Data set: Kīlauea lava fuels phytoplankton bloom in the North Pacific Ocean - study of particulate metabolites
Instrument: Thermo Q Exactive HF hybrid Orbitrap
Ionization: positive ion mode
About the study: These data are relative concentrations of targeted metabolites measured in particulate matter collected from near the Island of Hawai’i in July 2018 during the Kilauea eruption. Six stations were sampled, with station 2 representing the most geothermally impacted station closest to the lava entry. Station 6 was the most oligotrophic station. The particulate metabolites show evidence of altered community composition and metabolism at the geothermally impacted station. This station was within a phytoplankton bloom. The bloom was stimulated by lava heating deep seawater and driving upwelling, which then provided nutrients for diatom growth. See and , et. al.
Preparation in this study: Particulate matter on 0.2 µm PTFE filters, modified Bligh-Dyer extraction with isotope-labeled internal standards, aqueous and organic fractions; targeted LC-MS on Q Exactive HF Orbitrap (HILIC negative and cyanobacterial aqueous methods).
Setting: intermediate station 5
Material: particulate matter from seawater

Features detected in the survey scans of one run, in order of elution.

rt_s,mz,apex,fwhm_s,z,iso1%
297,197.0198,4.3e4,5,-,-
297,285.1244,4.3e4,3,-,-
297,358.0427,4.0e4,3,-,-
297,305.1066,3.8e4,3,-,-
297,220.5886,3.7e4,2,-,-
297,143.0659,3.6e4,2,-,-
297,328.0628,3.5e4,3,-,-
298,180.0957,8.8e5,4,-,-
298,95.0496,8.5e5,12,-,-
298,151.0914,1.8e5,4,-,-
298,296.0521,1.7e5,4,-,-
298,122.0889,1.1e5,4,-,-
298,342.1286,9.9e4,4,-,-
298,277.0556,6.4e4,4,-,-
298,237.0825,5.5e4,4,-,-
298,159.0407,5.2e4,3,-,-
298,111.5379,5.0e4,1,-,-
298,137.1121,4.6e4,3,-,-
298,123.0967,4.5e4,3,-,-
298,333.1185,4.1e4,3,-,-
298,132.0777,8.0e4,4,-,-
298,390.0333,4.6e4,5,-,-
298,307.0835,4.4e4,3,-,-
298,179.0894,4.2e4,4,-,-
298,130.5414,3.9e4,2,-,-
298,203.0838,3.6e4,4,-,-
298,141.1070,6.2e4,4,-,-
298,305.0745,4.2e4,3,-,-
298,280.0745,3.8e4,4,-,-
299,171.0647,8.5e4,3,-,-
299,150.5515,7.3e4,4,-,-
299,99.0140,6.9e4,4,-,-
299,169.1019,4.1e4,4,-,-
299,190.9826,3.6e4,33,-,-
299,300.0957,3.5e4,2,-,-
299,188.5634,2.3e5,8,-,-
299,183.9885,1.2e5,45,-,-
299,141.9835,1.1e5,4,-,-
299,111.5379,4.3e4,4,-,-
300,94.5461,1.5e5,10,-,-
300,123.0458,1.1e5,9,-,-
300,155.9873,5.4e4,36,-,-
300,152.9949,5.0e5,80,1,6
300,139.9879,3.9e5,265,-,-
300,138.9954,2.0e5,52,-,-
300,167.9985,2.0e5,400,-,-
300,158.9860,1.8e5,117,-,-
300,155.9907,1.7e5,64,-,-
300,153.9933,1.5e5,91,-,-
300,293.9993,9.6e4,33,-,-
300,254.9862,4.0e4,6,-,-
300,172.9961,3.5e4,3,-,-
300,160.9836,3.5e4,35,-,-
301,137.9875,4.9e5,260,-,-
301,188.5634,2.3e5,3,-,-
301,608.3853,1.1e5,3,1,37
301,94.5471,9.7e4,6,-,-
301,173.9597,5.4e4,47,-,-
301,197.0199,4.0e4,5,-,-
301,99.0141,7.3e4,5,-,-
301,296.9707,7.2e4,205,-,-
301,199.9965,3.7e4,42,-,-
301,135.9922,3.6e4,120,-,-
302,109.5243,6.0e4,23,-,-
302,117.0281,5.0e4,29,-,-
302,112.5197,3.8e4,8,-,-
302,102.0424,3.7e4,6,-,-
302,112.0182,4.3e5,105,-,-
302,196.5497,8.5e4,16,-,-
302,244.9573,4.5e4,18,-,-
302,90.5074,5.7e4,14,-,-
302,185.9646,5.5e4,24,-,-
302,150.9958,5.2e4,26,-,-
302,108.0232,4.2e4,11,-,-
303,111.5222,1.0e5,20,-,-
303,263.1107,3.5e4,3,-,-
304,169.9773,6.2e5,440,1,5
304,111.0235,3.4e4,16,-,-
305,167.1066,6.3e4,8,-,-
305,154.1226,3.5e4,3,-,-
305,123.0458,1.0e5,6,-,-
305,622.3645,5.7e4,2,-,-
306,188.5634,2.0e5,6,-,-
306,99.0140,6.5e4,2,-,-
306,222.6090,5.8e4,10,-,-
306,249.1535,4.9e4,2,-,-
307,183.0098,3.7e4,35,-,-
307,94.5461,1.3e5,7,-,-
307,157.0859,3.7e4,8,-,-
308,280.1755,4.1e4,3,-,-
308,245.1384,2.1e5,2,1,14
308,227.1277,9.5e4,3,-,-
308,113.0170,6.6e4,44,-,-
308,285.1307,4.9e4,2,-,-
308,308.2067,4.2e4,2,-,-
308,112.5197,3.7e4,7,-,-
308,107.0858,3.5e4,25,-,-
308,149.0233,3.2e5,21,-,-
308,171.1015,6.5e4,2,-,-
308,99.0141,5.8e4,4,-,-
